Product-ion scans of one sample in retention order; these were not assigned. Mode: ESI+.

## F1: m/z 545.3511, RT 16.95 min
(157.0642, 75)
(173.0755, 100)
(186.1332, 71)
(196.0346, 91)
(200.7811, 73)
(213.0596, 91)
(253.0496, 95)
(303.1213, 80)
(393.8526, 100)
(422.9866, 89)
(481.2654, 78)
(482.5831, 85)
(518.4004, 75)
(524.4634, 76)

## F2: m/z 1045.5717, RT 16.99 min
(226.9492, 6)
(265.1688, 6)
(331.2021, 6)
(618.6774, 6)
(643.4061, 6)
(682.3461, 8)
(701.9215, 8)
(781.4206, 100)
(782.1357, 6)
(782.4222, 33)
(783.4203, 17)
(785.3899, 7)
(906.9681, 7)
(968.8362, 6)

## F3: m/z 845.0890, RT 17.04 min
(181.0225, 82)
(243.1303, 74)
(366.9077, 74)
(411.2138, 76)
(429.2596, 74)
(430.9231, 82)
(490.2464, 82)
(513.2382, 100)
(517.2665, 87)
(517.4525, 82)
(520.4541, 76)
(604.5743, 82)
(824.1376, 77)
(841.3629, 90)

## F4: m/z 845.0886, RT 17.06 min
(69.0623, 90)
(128.9539, 77)
(200.1267, 97)
(284.3372, 69)
(371.2820, 82)
(423.2352, 69)
(491.1148, 68)
(516.2803, 74)
(516.4295, 100)
(519.2694, 77)
(754.1619, 69)
(775.9459, 73)
(776.9054, 84)
(795.6691, 69)

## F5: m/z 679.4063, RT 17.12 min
(257.1118, 2)
(321.1193, 2)
(349.2559, 3)
(353.2677, 4)
(439.2306, 3)
(511.7545, 2)
(533.2415, 3)
(535.4706, 4)
(536.4913, 4)
(661.7862, 2)
(674.8091, 3)
(677.3992, 4)
(677.4318, 4)
(679.4159, 100)

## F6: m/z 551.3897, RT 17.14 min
(114.1146, 11)
(135.8446, 9)
(287.1960, 100)
(288.1950, 21)
(395.3822, 9)
(403.1175, 9)
(419.1910, 9)
(505.4034, 11)
(535.3720, 13)
(543.7820, 10)
(547.3804, 9)
(549.4326, 14)
(549.5106, 10)
(551.3976, 74)

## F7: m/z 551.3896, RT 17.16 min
(196.1543, 3)
(257.2109, 3)
(287.1948, 100)
(288.2007, 21)
(305.2179, 4)
(332.3224, 3)
(373.2142, 4)
(404.1933, 5)
(409.2570, 4)
(419.1062, 3)
(419.1870, 6)
(430.8988, 3)
(441.8378, 4)
(538.9010, 4)

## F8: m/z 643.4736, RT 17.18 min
(109.0958, 5)
(253.2523, 5)
(265.8762, 5)
(278.1694, 6)
(287.1957, 100)
(288.1940, 25)
(315.1635, 8)
(353.2700, 6)
(365.3507, 5)
(378.7606, 5)
(379.1519, 5)
(379.2876, 10)
(488.9438, 5)
(552.2908, 5)

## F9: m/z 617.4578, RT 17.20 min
(194.7661, 8)
(195.0996, 8)
(219.2194, 8)
(246.8321, 8)
(287.1946, 100)
(288.0658, 7)
(288.1957, 24)
(289.1005, 7)
(301.2037, 8)
(353.2672, 31)
(413.2560, 7)
(538.3525, 7)
(600.3651, 7)
(614.3448, 7)

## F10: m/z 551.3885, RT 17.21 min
(123.0453, 20)
(155.0801, 26)
(203.1091, 21)
(277.0787, 21)
(287.1960, 100)
(367.2450, 39)
(395.2383, 29)
(409.2530, 27)
(422.5042, 27)
(438.9817, 22)
(505.8030, 21)
(535.4654, 24)
(545.1859, 26)
(549.2475, 26)

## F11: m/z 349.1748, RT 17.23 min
(79.9831, 72)
(121.1054, 100)
(204.9794, 74)
(239.9999, 63)
(241.8319, 81)
(289.1844, 81)
(290.1262, 68)
(309.1971, 63)
(313.2889, 75)
(314.2691, 67)
(327.3340, 79)
(328.3395, 70)
(331.1913, 79)
(347.0946, 67)

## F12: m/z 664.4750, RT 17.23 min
(136.1141, 10)
(191.1768, 11)
(268.2587, 18)
(285.2311, 10)
(299.2590, 15)
(335.1185, 11)
(381.3018, 10)
(437.3100, 12)
(495.2646, 17)
(521.4556, 15)
(522.4658, 10)
(523.3329, 10)
(523.4709, 100)
(524.4742, 55)

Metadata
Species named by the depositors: Microbial and fungal isolates from lichen
Acquired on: maXis
Run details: material: agar culture extract
Data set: Lichen isolates
